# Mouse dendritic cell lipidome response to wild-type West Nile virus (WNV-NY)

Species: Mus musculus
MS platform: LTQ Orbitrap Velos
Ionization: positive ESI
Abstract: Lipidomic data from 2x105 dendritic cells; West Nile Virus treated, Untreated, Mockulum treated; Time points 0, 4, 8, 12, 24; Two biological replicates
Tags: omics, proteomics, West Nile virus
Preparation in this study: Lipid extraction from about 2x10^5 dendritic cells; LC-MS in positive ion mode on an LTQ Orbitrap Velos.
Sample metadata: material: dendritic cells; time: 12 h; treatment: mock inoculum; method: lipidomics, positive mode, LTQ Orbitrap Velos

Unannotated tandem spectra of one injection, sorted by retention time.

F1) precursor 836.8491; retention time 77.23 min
strong (>30%): 395.454 423.456 451.517 507.579 563.580
medium (5-30%): 339.407 367.410 381.439 409.433 465.557 493.535 521.561 535.724 537.644 549.600 551.579 564.488 565.675 577.693 802.003 818.805 819.812
weak (<5%): 341.320 351.379 591.751 651.553 800.912 804.440

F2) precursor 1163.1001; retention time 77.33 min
strong (>30%): 861.836 889.953
medium (5-30%): 423.474 451.507 479.561 507.577 535.652 693.685 721.735 749.613 777.741 805.768 917.989
weak (<5%): 311.279 367.387 735.686 763.149 763.819 791.839 819.877 833.797 847.851 860.953 875.853 904.084 932.025 959.927 1145.375

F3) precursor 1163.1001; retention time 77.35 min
strong (>30%): 861.812 889.888
medium (5-30%): 423.462 451.498 507.670 721.655 749.699 777.855 833.910 875.933 917.904
weak (<5%): 367.409 381.387 395.477 409.474 535.728 651.684 665.772 693.614 707.803 763.767 791.778 805.857 819.734 847.831 903.929 946.049 960.047

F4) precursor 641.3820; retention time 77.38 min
strong (>30%): 123.119 167.856 178.897 195.038 261.254 304.117 323.056 396.454 425.837 437.124 511.614 590.598

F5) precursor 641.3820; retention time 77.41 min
strong (>30%): 194.985 623.564 624.530
medium (5-30%): 227.057 267.321 283.264 357.377 375.372 389.369 393.266 399.956 500.338 515.544 522.539 527.434 529.540 543.359 571.800 581.530 583.602 584.651 585.376 586.204 591.717 606.741 609.557 613.933 622.777

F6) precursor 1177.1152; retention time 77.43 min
strong (>30%): 763.786 791.774 875.911 889.816 903.945
medium (5-30%): 367.331 381.464 395.462 423.501 437.476 451.528 465.551 479.498 493.483 535.677 707.631 735.771 749.719 777.733 805.689 819.821 833.872 847.829 861.969 917.856 945.936 959.909 1159.233

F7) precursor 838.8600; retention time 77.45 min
strong (>30%): 396.420 423.447 424.438 425.506 451.497 452.438 480.480 481.538 508.588 565.546
medium (5-30%): 368.363 382.427 395.333 397.428 410.413 438.457 467.492 479.521 509.572 522.259 536.642 537.564 550.582 551.611 761.528 791.596 820.605 821.626

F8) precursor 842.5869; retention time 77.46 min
strong (>30%): 184.075
medium (5-30%): 129.921 237.927 328.059 535.073 537.581 549.185 646.299 703.314 768.646

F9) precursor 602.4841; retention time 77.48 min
strong (>30%): 98.868 119.142 119.147 140.838 170.118 228.281 247.196 249.996 301.079 358.170 367.397 460.974 544.913 548.268

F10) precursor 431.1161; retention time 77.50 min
strong (>30%): 98.985
medium (5-30%): 208.955 210.952 316.927 361.030 413.080
weak (<5%): 106.874 148.106 195.038 268.958 357.929 375.179

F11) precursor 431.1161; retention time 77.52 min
strong (>30%): 237.090 318.984 320.998 375.167 413.163
medium (5-30%): 208.982 225.258 321.993 341.930 343.027 389.281 395.487 414.112
weak (<5%): 125.032 163.052 186.228 207.202 210.916 233.169 273.101 317.237 319.862 327.277 361.059 362.353 371.328 403.292 415.238

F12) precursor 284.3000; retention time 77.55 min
strong (>30%): 249.229 267.236
medium (5-30%): 158.174 247.252 248.276 256.311 266.233
weak (<5%): 88.109 95.130 127.071 129.105 137.171 140.129 144.175 166.131 170.102 185.174 186.199 192.230 199.159 200.184 207.091 213.219 214.252 227.212 228.219 242.273 268.017

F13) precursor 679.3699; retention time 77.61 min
strong (>30%): 661.561 662.650
medium (5-30%): 169.100 178.995 189.109 199.061 345.396 347.338 349.410 367.408 377.296 396.389 405.178 421.440 423.445 436.535 445.342 529.566 539.685 544.559 549.523 577.731 585.193 607.799 620.336 623.533 627.976 649.567

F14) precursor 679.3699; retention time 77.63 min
strong (>30%): 623.368 661.706 662.625
medium (5-30%): 195.103 221.174 269.204 273.168 309.360 424.432 445.188 483.588 485.340 501.279 511.549 519.442 541.473 550.583 564.695 565.685 567.519 584.798 603.340 609.831 623.971 637.770 645.829 660.531 663.694

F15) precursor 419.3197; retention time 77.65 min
strong (>30%): 127.110 261.064 275.143 293.191 401.357
medium (5-30%): 106.904 113.129 141.160 148.945 166.996 182.002 251.178 273.927 289.197 307.203 362.409 363.148 385.421 402.373
weak (<5%): 138.954 239.229 241.153 295.270 334.308 342.084 345.279 374.412 400.356

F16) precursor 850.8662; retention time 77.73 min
strong (>30%): 381.408 409.396 423.436 437.444 451.456 465.492 479.524 493.594 507.609 535.556
medium (5-30%): 353.315 367.373 395.486 521.521 549.631 551.633 563.645 577.595 579.648 832.955 833.946
weak (<5%): 438.175 452.264 550.597 565.602 578.490 591.738 815.819

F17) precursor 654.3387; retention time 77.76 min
strong (>30%): 637.310
weak (<5%): 149.120 338.294 381.385 524.334 542.982 581.392 596.725 598.297 599.397 611.550 620.012 635.697 638.462

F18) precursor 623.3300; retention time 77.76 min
strong (>30%): 117.011 433.159 434.161 435.164 623.322
medium (5-30%): 147.021 147.118 148.122 159.022 159.082 211.054 215.086 215.146 216.149 223.055 224.057 239.048 244.999 246.003 271.208 273.214 279.117 321.033 353.189 361.099 377.095 378.098 417.163

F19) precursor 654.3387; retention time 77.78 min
strong (>30%): 637.383
medium (5-30%): 635.711 636.733
weak (<5%): 401.284 402.302 445.791 491.720 499.585 536.354 569.494 596.319 598.291 599.437 611.795 619.705 620.547 638.348 639.686 651.869

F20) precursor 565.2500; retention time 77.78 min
strong (>30%): 271.208 279.116 281.298 282.282 299.309 309.329 310.313 327.339 509.190 565.253
medium (5-30%): 95.087 97.102 215.145 223.055 335.179 377.095 397.063 405.175 406.849 453.129
weak (<5%): 109.102 151.828 238.962 256.148 286.791 369.125 414.108 504.769

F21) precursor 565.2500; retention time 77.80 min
strong (>30%): 281.299 309.366 509.229
medium (5-30%): 271.305 327.345 335.141 453.199 510.401 547.498 548.524
weak (<5%): 187.076 213.117 215.143 225.255 241.242 243.195 279.156 284.311 294.205 343.194 371.235 411.756 425.146 481.671 493.464 505.368 511.675 531.257

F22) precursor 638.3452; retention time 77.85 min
strong (>30%): 582.251
medium (5-30%): 393.090 394.093 525.184 526.188 581.247
weak (<5%): 337.025 338.031 470.124

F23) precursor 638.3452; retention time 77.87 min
strong (>30%): 582.293
medium (5-30%): 581.330 583.326 621.414
weak (<5%): 525.240 526.285 619.849 620.780

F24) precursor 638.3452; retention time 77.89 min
strong (>30%): 582.315
medium (5-30%): 581.313 621.506
weak (<5%): 526.235 583.300 619.614 620.754

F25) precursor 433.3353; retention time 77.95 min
strong (>30%): 127.057 141.126 275.080 289.088 321.009 415.331
medium (5-30%): 149.005 279.174 293.171 307.144 323.008 377.165 416.360
weak (<5%): 148.140 208.952 210.895 245.062 272.871 289.707 319.038 321.934 324.061 357.339 373.427 375.341 378.225 391.263 417.206

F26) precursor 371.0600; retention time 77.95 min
strong (>30%): 195.038
medium (5-30%): 116.969 268.952 311.000 329.010 371.058
weak (<5%): 118.985 159.016 161.032 192.900 237.085 252.958 295.005 353.047

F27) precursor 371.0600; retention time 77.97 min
strong (>30%): 259.109 328.950 355.025
medium (5-30%): 128.954 146.996 195.000 241.108 244.212 258.279 287.021 294.944 310.892 353.079
weak (<5%): 111.080 135.085 149.142 161.082 203.106 234.263 237.125 243.259 260.242 268.829 274.235 288.213 312.953 315.241 352.326

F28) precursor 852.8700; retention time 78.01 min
strong (>30%): 354.305 382.335 383.440 410.475 424.361 480.545 481.522 494.556 507.565 508.541 509.531 523.529 535.647 536.563 537.577 551.644 565.678 579.567
medium (5-30%): 367.341 381.351 425.390 438.409 453.516 479.510 495.714 522.589 564.659 835.667

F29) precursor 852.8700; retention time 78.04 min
strong (>30%): 354.406 382.473 438.528 452.555 480.724 508.697 509.655 523.630 535.644 536.661 537.597 551.588 579.612 834.673 835.773
medium (5-30%): 353.401 395.454 410.410 437.494 466.539 467.503 479.568 494.567 507.589 553.453 565.575 593.819 607.631

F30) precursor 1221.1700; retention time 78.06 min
strong (>30%): 918.698 919.889
medium (5-30%): 891.997 969.898
weak (<5%): 393.257 407.262 423.369 750.945 807.441 834.795 863.962 877.962 890.771 906.007 920.717 921.408 938.106 947.180 948.188 962.120 966.418 970.784 1203.740

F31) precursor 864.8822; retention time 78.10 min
strong (>30%): 395.415 423.465 451.500 479.506 507.614
medium (5-30%): 367.372 409.398 493.601 521.608 535.607
weak (<5%): 283.222 381.444 465.550 480.587 525.805 549.544 551.719 563.585 565.665 577.624 579.533 591.545 592.390 593.647 771.213 793.249 811.910 846.751

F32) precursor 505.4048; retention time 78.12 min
strong (>30%): 487.388 488.289
medium (5-30%): 123.145 167.016 277.091 281.232 413.350 417.327 470.078 478.377
weak (<5%): 185.187 209.192 227.237 241.159 251.267 257.214 283.155 284.083 295.276 320.398 355.149 364.394 365.346 412.167 445.427 448.382 464.299 471.446

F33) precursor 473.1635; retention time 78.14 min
strong (>30%): 237.009
medium (5-30%): 455.390
weak (<5%): 194.994 221.087 237.735 253.056 255.172 280.146 291.338 300.266 325.153 351.273 357.082 385.286 399.349 409.457 412.212 413.292 416.320 417.252 432.124 437.414 443.379 444.792 445.493 456.209 457.316 464.230

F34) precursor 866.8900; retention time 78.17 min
strong (>30%): 452.556 479.660 480.527 481.575 508.619 509.585 537.825
medium (5-30%): 184.214 410.410 411.442 522.718 523.714 536.697 550.536 551.618 553.622 565.576 579.517 593.634 607.714 621.593 740.804 797.648 807.795 831.821 838.855 848.964 850.016

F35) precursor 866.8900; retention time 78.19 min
strong (>30%): 423.468 424.510 480.577 481.590 508.592 509.607 565.244 593.627 848.542 849.807
medium (5-30%): 173.999 396.433 397.284 421.182 437.466 479.500 494.686 537.767 551.406 581.704 618.612 621.607 640.789 717.502 734.008 773.617 822.546 849.149

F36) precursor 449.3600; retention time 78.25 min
strong (>30%): 141.070 142.099 289.128 290.251 291.133 309.238 431.352
medium (5-30%): 85.108 99.121 100.129 143.103 151.078 245.188 307.238 308.263 389.124 390.170 391.362 393.212 399.396 403.269 407.079 432.354
weak (<5%): 239.217 367.334 374.404 386.786 421.406

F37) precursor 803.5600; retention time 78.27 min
strong (>30%): 219.131 220.196 786.522
medium (5-30%): 203.092 221.188 385.421 417.334 671.720 673.537 709.277 730.552 745.474 784.862 785.798
weak (<5%): 204.124 425.083 441.447 466.743 561.316 562.264 605.614 615.634 662.660 698.282 710.329 753.764 776.181 793.114

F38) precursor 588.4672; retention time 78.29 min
strong (>30%): 142.146 570.568 571.486
medium (5-30%): 128.053 157.093 161.093 170.144 193.115 217.261 256.096 257.177 277.200 292.215 315.324 326.348 373.684 386.426 401.674 447.460 461.299 514.434 525.198 542.524 545.266 552.367 553.540 572.128 576.245

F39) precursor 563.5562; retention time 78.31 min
strong (>30%): 282.312 545.500 546.859
medium (5-30%): 239.265 247.311 255.240 265.289 279.241 281.174 284.181 293.203 309.130 313.383 325.352 327.282 341.415 379.305 475.095 501.882 503.467 507.549 519.362 521.144 535.112
weak (<5%): 153.027 177.139 213.211 364.974

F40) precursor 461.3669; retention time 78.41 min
strong (>30%): 99.045 141.066 155.100 289.138 303.279 307.207 321.271
medium (5-30%): 83.097 149.081 403.177 425.176 443.420
weak (<5%): 113.126 141.916 167.051 201.101 282.296 298.092 314.984 383.350 384.425 385.287 415.346 416.324 419.360 426.334 433.328 444.387

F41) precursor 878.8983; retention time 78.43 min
strong (>30%): 409.390 423.496 451.482 465.500 479.538 493.579 507.602 535.699 563.727
medium (5-30%): 353.293 381.433 395.453 437.377 508.263 521.647 549.692 577.591 579.567 605.520 607.691 860.749 861.788
weak (<5%): 467.181 534.641 633.103 633.758 785.199 823.553

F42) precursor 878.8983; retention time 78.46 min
strong (>30%): 423.419 437.480 451.493 479.568 493.690 521.681 535.630
medium (5-30%): 353.416 367.408 549.595 563.776 577.576 578.716 579.588 605.664 607.728 692.484 847.009 860.748 861.829
weak (<5%): 415.320 497.830 548.731 593.734 604.682 643.461 793.541 862.668

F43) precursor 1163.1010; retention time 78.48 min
strong (>30%): 861.806 862.849 889.913 890.929
medium (5-30%): 835.017 919.007
weak (<5%): 423.510 493.419 514.223 563.830 615.606 714.584 750.794 751.633 753.891 757.647 777.538 778.852 811.703 833.982 847.856 863.531 868.757 876.806 914.894 1070.256 1103.010 1104.271

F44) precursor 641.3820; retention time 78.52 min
strong (>30%): 195.071 623.440 624.570
medium (5-30%): 192.111 195.789 203.184 255.323 332.247 339.315 469.541 478.497 486.261 487.508 502.475 517.656 551.603 553.135 556.305 566.991 569.278 570.622 582.694 583.520 585.442 593.183 607.752 622.500 632.149

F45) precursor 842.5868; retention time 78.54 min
strong (>30%): 701.642 823.819 824.641 825.504
medium (5-30%): 339.355 364.279 395.453 411.478 445.324 452.488 499.457 545.224 551.476 587.539 607.566 665.645 730.533 743.794 750.579 767.823 769.496 778.956 784.422 797.695 805.881 810.484 816.919 826.351

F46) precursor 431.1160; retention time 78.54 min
strong (>30%): 98.985 413.081
medium (5-30%): 208.955 210.950 316.929 361.028
weak (<5%): 131.862 155.876 174.022 174.152 195.039 243.225 243.241 288.129 321.018 353.995 412.066

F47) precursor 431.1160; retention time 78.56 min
strong (>30%): 237.063 318.950 320.904 375.231 413.033 414.124
medium (5-30%): 165.061 208.946 210.958 297.212 312.259 319.871 341.117 343.053 371.265
weak (<5%): 98.947 141.179 221.174 237.747 283.009 286.260 291.076 305.337 311.178 347.258 361.378 385.245 396.284

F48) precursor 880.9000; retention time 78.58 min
strong (>30%): 410.360 466.510 508.672 522.610 536.652 551.018 564.616 579.667 607.639 862.799 863.921
medium (5-30%): 283.243 381.398 382.392 395.454 396.389 467.832 474.565 481.479 493.559 494.513 507.559 521.655 525.695 557.616 608.558 752.502 825.295

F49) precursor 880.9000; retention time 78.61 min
strong (>30%): 481.543 579.700 607.654 635.747 863.553
medium (5-30%): 258.958 410.491 411.455 414.275 465.373 480.664 507.861 509.684 537.688 564.922 565.748 580.578 581.636 599.571 655.645 694.574 710.661 750.654 755.060 789.687 832.409 844.742 846.053

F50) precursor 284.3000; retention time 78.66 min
strong (>30%): 249.243 266.232 267.243
medium (5-30%): 158.129 248.216 256.280
weak (<5%): 102.067 114.128 116.151 127.129 136.125 142.185 149.190 150.192 153.168 157.153 164.214 170.203 171.164 184.200 185.221 192.100 213.246 214.235 223.051 224.123 228.267 268.119

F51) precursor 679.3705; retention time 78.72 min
strong (>30%): 638.082 661.599 662.573
medium (5-30%): 175.203 195.157 285.254 312.241 318.396 347.229 369.252 385.472 399.361 416.311 417.361 453.677 479.518 485.378 491.562 538.401 545.201 549.484 574.616 595.717 609.707 618.479 623.511 644.589 646.070
